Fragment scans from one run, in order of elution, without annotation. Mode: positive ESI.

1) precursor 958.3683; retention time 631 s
strong (>30%): 922.2994 938.2759 958.3746
medium (5-30%): 59.0627
weak (<5%): 612.8785

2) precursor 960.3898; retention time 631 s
strong (>30%): 958.3749 960.3890
medium (5-30%): 59.0627 612.8872 922.3016 938.2753
weak (<5%): 613.8954

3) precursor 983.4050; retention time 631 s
strong (>30%): 960.3884 983.3990
medium (5-30%): 88.1134 612.8826 958.3759 960.8359
weak (<5%): 611.8860 613.8936 922.3051 938.2733 960.7209 960.8019

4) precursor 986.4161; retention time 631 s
strong (>30%): 986.4186
medium (5-30%): 88.1130 958.3714 960.3913 983.2715 983.3950
weak (<5%): 88.0774 612.8842 613.8951 922.3141 923.2939 938.2776 960.8235 983.8240

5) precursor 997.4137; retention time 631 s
strong (>30%): 986.4108
medium (5-30%): 960.3876 983.4072 997.4178
weak (<5%): 958.3785 983.2697 986.3138 986.7270

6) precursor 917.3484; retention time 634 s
strong (>30%): 612.8864 613.8936 917.3455
medium (5-30%): 611.8807
weak (<5%): 614.8967

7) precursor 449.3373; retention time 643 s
strong (>30%): 59.0624
weak (<5%): 102.1266 366.1835

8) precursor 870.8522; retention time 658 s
strong (>30%): 581.5405 582.5438 583.5462
medium (5-30%): 579.5320 580.5370
weak (<5%): 601.5162 855.7917

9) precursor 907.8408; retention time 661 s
strong (>30%): 894.8473 907.8413
medium (5-30%): 59.0620

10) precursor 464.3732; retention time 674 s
strong (>30%): 371.3574
medium (5-30%): 74.0984 261.2491 464.3673
weak (<5%): 149.0246 161.1310 176.1489 189.1628 205.1921 206.1968 216.1872 289.2806 429.0847 447.1111

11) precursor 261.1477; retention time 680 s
strong (>30%): 98.9754 116.9872 134.9974 158.0107 176.0238 177.0091 178.0077 178.0434 195.0496 201.0599 219.0733 261.1454
medium (5-30%): 140.0018 177.0498

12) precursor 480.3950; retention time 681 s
strong (>30%): 88.1124 413.2654
medium (5-30%): 89.1158 301.1439 480.3976
weak (<5%): 463.3795

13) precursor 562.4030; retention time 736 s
strong (>30%): 562.4026
medium (5-30%): 88.1120 465.3779 482.4059
weak (<5%): 102.1264 133.0879 172.2047 303.9331 545.3647

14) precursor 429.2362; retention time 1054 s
strong (>30%): 429.2403
medium (5-30%): 383.3326
weak (<5%): 59.0621 88.1123 89.1157 102.1288 165.0908 178.9605 327.1837 368.9906 371.1627 384.3317 386.9856 387.2438

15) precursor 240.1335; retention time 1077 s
strong (>30%): 127.0863 240.1353
medium (5-30%): 84.0837 85.0402 198.0893 198.1236 198.9893
weak (<5%): 153.1074 157.0662 157.0953 176.0234 180.9753 222.1900 223.1565

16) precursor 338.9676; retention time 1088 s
strong (>30%): 195.0160 237.0305 274.9740 292.9845 338.9677
medium (5-30%): 98.9746 158.9953 177.0062 198.9925 237.0609 250.9726 256.9620 275.0104 279.0784

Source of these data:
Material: lipid standards
Run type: standard
Title: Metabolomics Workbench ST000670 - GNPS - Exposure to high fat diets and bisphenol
